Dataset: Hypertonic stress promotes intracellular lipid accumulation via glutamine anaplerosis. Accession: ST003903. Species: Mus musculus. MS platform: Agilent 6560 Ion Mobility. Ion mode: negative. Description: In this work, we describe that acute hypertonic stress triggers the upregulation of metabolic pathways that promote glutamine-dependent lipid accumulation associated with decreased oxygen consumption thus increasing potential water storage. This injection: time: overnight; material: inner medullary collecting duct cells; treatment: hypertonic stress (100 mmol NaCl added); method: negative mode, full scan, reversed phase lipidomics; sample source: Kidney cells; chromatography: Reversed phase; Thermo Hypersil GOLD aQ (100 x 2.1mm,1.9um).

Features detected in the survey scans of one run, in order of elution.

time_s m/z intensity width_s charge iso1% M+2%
786 1681.1574 2.2e4 9 1 101 61
786 1640.1543 2.1e4 10 - - -
786 1603.1153 1.9e4 8 1 97 -
786 1581.1359 1.5e4 7 - - -
786 1642.1661 1.1e4 7 - - -
786 1562.0808 9.3e3 4 1 108 -
787 1671.1391 2.4e4 8 1 107 70
787 1579.1148 2.4e4 9 - - -
787 1655.1367 2.2e4 20 1 95 59
787 1458.0892 1.6e4 17 1 81 -
787 1416.0777 1.5e4 15 1 91 70
787 1630.1133 1.3e4 5 - - -
787 1587.0939 1.3e4 5 1 98 91
787 401.0079 8.2e3 23 - - -
787 1649.0890 8.1e3 6 - - -
787 1675.1168 7.9e3 5 - - -
788 1697.1545 1.5e4 10 1 109 -
788 1634.1492 7.9e3 5 - - -
789 850.5937 1.6e4 15 - - -
789 1637.0999 1.6e4 8 1 105 -
789 611.0307 7.7e3 18 - - -
790 835.5902 2.4e4 8 - - -
790 832.5729 2.3e4 7 1 51 -
790 914.6437 1.7e4 6 1 55 -
790 593.4087 1.5e4 22 1 50 -
790 649.6121 1.5e4 25 - - -
790 507.4776 8.1e3 11 - - -
790 319.0018 7.7e3 18 - - -
791 605.5869 2.0e4 9 1 49 -
791 693.6378 1.4e4 13 - - -
791 777.6896 8.2e3 16 - - -
791 705.6398 8.0e3 21 - - -
791 787.0435 7.7e3 19 - - -
792 679.6226 1.9e4 17 1 52 -
792 755.5428 1.4e4 17 - - -
792 859.5824 1.2e4 9 - - -
792 433.0144 8.4e3 13 - - -
792 431.0113 8.1e3 24 - - -
792 725.0411 8.1e3 13 - - -
792 405.0137 7.8e3 42 - - -
793 922.5785 2.2e4 8 1 55 -
793 824.5632 2.2e4 32 - - -
793 858.5906 2.0e4 9 - - -
793 1419.0946 8.2e3 12 - - -
793 1517.0887 7.8e3 4 - - -
794 906.6199 2.4e4 6 1 62 -
794 640.6241 2.2e4 9 1 50 -
794 1462.8764 1.7e4 7 1 81 -
794 1483.1011 1.3e4 33 - - -
794 799.5518 1.2e4 5 - - -
794 852.6037 1.1e4 7 1 76 -
795 1602.1527 1.5e4 6 - - -
796 1588.1519 1.4e4 6 1 91 -
796 1647.1436 1.3e4 8 1 108 -
796 1558.1746 1.2e4 7 - - -
797 886.6066 2.5e4 8 - - -
797 1641.1837 2.3e4 6 1 66 26
797 860.5902 2.0e4 10 - - -
797 690.5075 1.4e4 8 1 40 -
797 846.5507 1.0e4 8 - - -
797 1595.1140 7.9e3 5 - - -
798 185.1184 8.6e3 5 - - -
799 1633.1407 2.1e4 12 1 58 35
799 185.3660 8.5e3 8 - - -
800 194.8353 1.8e4 7 2 38 -
800 194.5833 1.7e4 7 - - -
800 1450.0843 1.4e4 8 1 83 -
800 195.0869 1.2e4 7 - - -
800 194.3311 9.4e3 8 - - -
801 201.4135 1.7e4 7 - - -
801 201.1584 1.6e4 6 - - -
801 201.6688 1.1e4 7 - - -
801 173.1855 8.0e3 5 - - -
801 172.9445 7.9e3 5 - - -
802 1434.0733 1.6e4 11 1 86 44
802 179.2373 1.1e4 8 - - -
802 179.4816 1.0e4 7 - - -
802 200.9032 8.9e3 9 - - -
803 784.5120 1.4e4 11 1 57 -
803 185.6138 8.5e3 9 - - -
803 208.0728 8.3e3 7 - - -
803 185.8618 8.2e3 9 - - -
804 1460.0883 2.3e4 13 1 92 46
804 239.0593 1.7e4 6 - - -
804 1658.1528 1.3e4 11 1 108 68
804 207.8143 8.6e3 8 - - -
805 813.5646 2.3e4 6 - - -
805 771.5728 2.1e4 11 1 73 -
805 635.5972 1.3e4 30 1 47 -
805 638.5373 1.0e4 7 1 55 -
805 1488.1094 8.9e3 15 1 48 -
805 176.9981 8.8e3 21 - - -
806 1675.1692 1.9e4 7 1 97 58
806 785.5775 9.8e3 18 - - -
806 1473.1228 8.8e3 7 1 86 -
807 827.6203 1.6e4 8 1 58 -
807 173.0454 1.2e4 14 - - -
807 803.6144 1.1e4 5 - - -
807 162.9825 1.0e4 28 - - -
807 117.0189 9.2e3 12 - - -
807 1238.0407 9.0e3 9 1 95 -
808 1495.1082 1.5e4 32 - - -
808 145.0501 8.1e3 12 - - -
809 106.4756 1.2e4 7 - - -
809 106.6751 1.0e4 7 - - -
810 1264.0561 9.0e3 8 1 86 78
810 640.5514 7.8e3 9 - - -
811 1390.1251 2.1e4 10 1 99 -
811 1102.0492 1.3e4 9 1 84 38
811 129.0189 1.1e4 40 - - -
811 593.5274 9.7e3 9 - - -
811 1252.0538 8.2e3 9 1 85 -
812 860.7706 2.2e4 8 1 65 39
812 834.7556 1.6e4 8 1 58 -
812 624.5214 1.3e4 12 1 51 -
813 1322.0879 1.1e4 17 - - -
814 1364.1026 2.1e4 8 1 91 -
814 1344.0842 2.1e4 7 1 83 47
814 772.5528 2.0e4 13 1 47 -
814 1416.1390 1.9e4 9 1 89 56
814 688.5260 9.7e3 16 - - -
815 1110.0356 1.5e4 13 1 76 36
815 185.0281 9.6e3 14 - - -
815 1441.1058 9.6e3 12 1 117 62
817 1321.0831 2.0e4 19 - - -
817 843.6003 2.0e4 8 - - -
817 957.5674 1.5e4 10 1 54 -
817 1515.0952 1.0e4 8 - - -
817 622.5253 8.3e3 9 - - -
818 817.5902 1.6e4 10 - - -
818 1450.8755 9.8e3 8 1 87 -
818 869.6108 7.8e3 8 - - -
819 820.5565 1.6e4 7 - - -
819 853.6375 1.4e4 25 1 69 -
819 719.6568 1.3e4 67 1 50 -
819 692.6622 8.7e3 42 - - -
819 1679.1335 8.0e3 5 1 99 -
820 1578.1088 1.5e4 13 1 100 -
820 689.6445 1.4e4 25 - - -
820 826.5736 1.4e4 11 - - -
820 1567.1269 1.3e4 10 1 79 56
820 591.5711 1.3e4 41 - - -
820 1577.1517 1.0e4 20 - - -
820 845.5576 8.0e3 4 - - -
820 619.6003 7.7e3 27 - - -
821 748.5519 1.8e4 6 - - -
821 1554.1388 1.6e4 15 1 89 71
822 1505.1115 1.9e4 9 - - -
822 781.5725 1.3e4 11 - - -
822 1642.1850 1.2e4 20 1 106 57
822 667.5141 9.9e3 98 - - -
822 1580.1420 9.6e3 31 1 96 88
822 1641.1342 8.9e3 10 - - -
822 308.9996 8.4e3 34 - - -
822 791.0423 8.2e3 10 - - -
823 1520.1235 2.5e4 14 1 94 -
823 773.5730 1.6e4 8 - - -
823 1572.1588 1.4e4 14 1 91 -
823 610.4880 1.1e4 4 - - -
824 1584.1652 2.0e4 21 1 90 -
824 581.5257 1.2e4 32 - - -
824 226.9960 9.2e3 33 - - -
824 269.0007 8.4e3 7 - - -
824 733.6743 8.3e3 41 - - -
824 413.0074 8.3e3 10 - - -
824 204.9918 7.8e3 8 - - -
825 1626.1987 2.0e4 13 1 98 -
825 1479.0988 1.3e4 20 - - -
825 1652.2126 1.1e4 11 1 99 -
825 823.5672 1.0e4 7 - - -
825 605.5862 8.3e3 18 - - -
825 483.0170 7.7e3 31 - - -
825 511.0226 7.7e3 14 - - -
826 924.5942 2.2e4 14 1 54 -
826 908.6011 2.1e4 13 1 56 -
826 877.5836 1.6e4 12 1 61 -
827 837.6042 8.6e3 5 - - -
828 649.6128 1.4e4 29 1 58 -
829 1165.7564 1.6e4 7 1 72 -
829 779.6988 9.6e3 9 - - -
829 745.6127 9.4e3 5 - - -
829 1191.7733 8.4e3 7 - - -
830 1480.1090 2.5e4 9 1 91 -
830 826.5914 2.5e4 10 - - -
830 1424.0484 8.8e3 4 1 107 -
830 906.6178 8.6e3 4 - - -
831 1516.0998 2.5e4 11 1 82 57
831 903.5979 1.7e4 11 1 53 -
831 886.5781 1.3e4 10 - - -
831 852.6124 1.1e4 16 - - -
831 862.5660 1.1e4 27 - - -
831 631.6028 1.0e4 15 - - -
832 1501.1378 2.2e4 9 1 60 -
832 779.7067 1.1e4 56 - - -
832 1280.0808 1.1e4 17 - - -
832 624.5574 9.7e3 6 - - -
833 758.5637 1.1e4 18 - - -
833 715.5398 8.0e3 5 - - -
833 1604.1791 7.7e3 9 1 78 -
834 679.6226 1.2e4 33 - - -
